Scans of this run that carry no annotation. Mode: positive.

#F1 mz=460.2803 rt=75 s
Product m/z = 88.1109 107.0910 119.0892 155.0140 175.1500 198.0546 245.2224 288.2690 306.2704 306.2814 340.2322 386.2392 399.9851 415.2173 442.2722 442.2983 460.2815
rel_int = 2 1 1 1 1 1 3 9 2 12 2 3 1 4 9 1 100

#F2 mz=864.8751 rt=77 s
Product m/z = 59.0613 59.0708 864.8842
rel_int = 5 2 100

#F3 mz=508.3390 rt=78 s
Product m/z = 88.1087 124.9987 184.0720 224.0139 311.2577 329.2830 367.2858 465.2616 490.1308 491.2282 508.3339
rel_int = 2 3 41 2 2 4 4 1 5 3 100

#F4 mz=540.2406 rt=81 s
Product m/z = 88.1149 119.0853 133.0871 327.1960 343.1986 405.1465 436.1301 445.1813 445.2045 453.2762 479.1891 480.2878 495.2340 523.2254 540.2450
rel_int = 2 4 2 9 7 29 3 5 5 7 65 3 4 100 33

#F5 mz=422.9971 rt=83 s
Product m/z = 119.0865 127.0839 262.9375 282.2788
rel_int = 67 35 100 52

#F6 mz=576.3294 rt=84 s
Product m/z = 88.1144 89.0596 102.1249 332.2646 340.2867 341.1894 435.2656 455.1820 455.1986 473.1785 479.1884 479.3877 496.4198 516.2353 518.3209 533.2352 559.3822 574.5133 576.3314
rel_int = 27 2 1 2 2 2 2 19 7 1 1 27 40 16 2 3 2 3 100

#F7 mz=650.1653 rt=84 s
Product m/z = 162.0675 162.0756 184.0767 256.2700 330.2545 540.2090 563.3887 563.4066 563.4321 590.1891 641.8482 650.1653
rel_int = 1 2 2 3 4 3 2 7 3 3 3 100

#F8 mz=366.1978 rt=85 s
Product m/z = 88.1139 100.1180 102.0927 133.0875 169.0952 181.0540 195.1102 201.0452 223.1013 223.1139 264.1639 265.1167 279.0930 279.1885 283.1315 331.2536 348.2892 349.2069 349.2972
rel_int = 51 4 2 4 4 5 3 18 11 8 3 12 100 3 12 4 11 17 28

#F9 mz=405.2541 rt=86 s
Product m/z = 98.9737 123.1226 182.9882 188.0938 203.1231 240.9617 275.1223 304.1749 319.1380 323.1889 331.1816 332.1549 332.2584 347.1744 349.1916 349.2221 375.2096 387.2965 387.3340 388.1860 390.2227 405.2550
rel_int = 1 2 2 1 2 5 2 2 1 3 4 12 4 4 28 3 1 1 2 6 5 100

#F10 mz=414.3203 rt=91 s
Product m/z = 57.0729 88.1140 89.0607 102.1291 121.0684 133.0864 147.0869 149.1025 165.0831 165.0952 177.1175 209.1167 247.2062 271.1511 291.2284 294.1773 334.3299 353.9519 397.2940 397.3529 414.3182
rel_int = 3 68 4 15 14 7 2 3 3 6 3 9 8 71 4 6 12 14 100 2 74

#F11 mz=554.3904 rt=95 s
Product m/z = 184.0733 478.3294 496.3402 554.3937
rel_int = 13 7 100 14

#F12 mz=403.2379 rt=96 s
Product m/z = 85.0274 85.0390 86.0339 88.1128 173.0818 174.0925 186.0985 187.1034 188.1081 188.1276 202.1247 216.1435 228.1402 317.1601 333.1503 342.9632 343.1999 344.2820 345.1490 345.1684 347.1646 367.2013 373.1618 373.1938 386.2709 387.2132 388.2091 403.2399
rel_int = 2 2 2 2 2 3 4 3 10 2 4 2 14 2 3 2 5 9 3 6 2 2 2 62 3 3 12 100

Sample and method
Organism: Mus musculus
This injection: material: sciatic nerve; enos background: +/+; health: diabetic; genotype: db/db
Title: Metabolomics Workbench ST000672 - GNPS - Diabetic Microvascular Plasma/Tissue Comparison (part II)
